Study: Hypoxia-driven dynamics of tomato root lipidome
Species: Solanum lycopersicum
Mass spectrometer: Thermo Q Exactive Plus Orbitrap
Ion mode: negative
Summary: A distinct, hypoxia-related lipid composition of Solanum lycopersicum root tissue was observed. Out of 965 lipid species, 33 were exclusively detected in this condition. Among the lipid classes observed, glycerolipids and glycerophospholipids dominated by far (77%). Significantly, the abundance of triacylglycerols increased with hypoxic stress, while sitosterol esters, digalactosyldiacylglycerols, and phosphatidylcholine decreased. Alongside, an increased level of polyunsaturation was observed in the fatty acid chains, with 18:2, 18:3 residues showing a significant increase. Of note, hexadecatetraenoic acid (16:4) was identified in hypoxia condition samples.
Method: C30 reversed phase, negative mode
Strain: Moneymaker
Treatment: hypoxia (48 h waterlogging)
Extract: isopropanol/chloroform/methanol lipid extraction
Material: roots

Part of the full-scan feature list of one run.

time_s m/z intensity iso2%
1833 163.112 6.7e4 -
1835 359.190 3.2e5 -
1835 233.165 6.3e4 -
1837 183.834 1.5e5 -
1837 361.187 1.2e5 -
1838 220.814 2.9e5 -
1838 395.166 1.4e5 -
1838 222.811 9.9e4 -
1838 300.919 9.5e4 -
1840 160.841 2.2e5 -
1841 113.023 3.2e5 -
1841 360.193 7.7e4 -
1843 261.134 7.7e4 -
1845 223.046 8.9e4 -
1845 158.892 7.5e4 -
1846 521.436 5.5e4 -
1848 112.980 2.2e5 -
1850 165.018 1.0e5 -
1850 200.805 8.0e4 -
1850 386.208 7.3e4 -
1850 114.018 5.4e4 -
1851 257.857 8.5e4 -
1853 112.945 2.1e5 -
1853 164.835 6.4e4 -
1854 519.172 7.2e4 -
1854 372.227 7.1e4 -
1854 321.814 6.3e4 -
1854 118.028 5.3e4 -
1856 139.006 9.0e4 -
1858 112.981 2.2e5 -
1859 112.946 2.5e5 -
1859 112.998 7.4e4 -
1859 158.892 6.1e4 -
1861 273.827 6.0e5 -
1861 137.023 2.1e5 -
1862 275.824 5.5e5 -
1862 162.838 1.9e5 -
1862 325.844 5.4e4 -
1864 481.884 1.0e5 -
1866 459.291 6.6e4 -
1866 112.997 5.4e4 -
1867 112.980 2.5e5 -
1867 201.076 7.4e4 -
1869 138.018 4.8e5 -
1869 158.892 5.6e4 -
1874 145.049 4.2e5 -
1874 277.821 1.8e5 -
1874 427.285 6.3e4 -
1875 297.925 5.2e4 -
1877 113.024 1.0e5 -
1877 193.035 6.1e4 -
1882 351.197 5.2e4 -
1885 319.817 6.7e4 -
1887 152.034 1.5e5 -
1890 232.986 2.1e5 -
1890 146.921 7.3e4 -
1892 354.216 7.3e4 -
1892 369.194 5.2e4 -
1893 112.980 2.7e5 -
1893 162.019 1.4e5 -
1895 367.906 2.5e5 -
1895 239.067 1.1e5 -
1896 166.050 6.7e4 -
1898 125.023 9.2e4 -
1900 163.003 5.6e4 -
1901 112.945 2.4e5 -
1903 201.113 9.4e4 -
1905 313.971 7.6e4 -
1906 112.980 2.6e5 -
1906 114.988 2.1e5 -
1908 187.133 5.4e4 -
1909 112.997 9.1e4 -
1911 112.946 2.8e5 -
1911 225.061 1.0e5 -
1913 242.082 8.9e4 -
1913 158.892 8.2e4 -
1913 327.254 5.3e4 -
1917 112.981 2.8e5 -
1922 212.845 7.4e4 -
1922 213.113 5.4e4 -
1924 113.023 3.4e5 -
1924 119.106 1.5e5 -
1924 158.892 7.4e4 -
1926 112.945 2.5e5 -
1926 177.040 5.1e4 -
1927 168.029 8.0e4 -
1927 154.014 6.8e4 -
1929 112.972 6.2e4 -
1930 113.024 2.2e5 -
1930 112.998 8.3e4 -
1935 112.980 2.8e5 -
1935 483.195 9.6e4 -
1937 173.117 8.9e4 -
1937 215.009 6.5e4 -
1940 112.946 2.8e5 -
1940 555.498 6.3e4 -
1942 116.919 3.3e5 -
1943 179.055 5.6e4 -
1945 169.050 6.5e4 -
1952 158.892 7.9e4 -
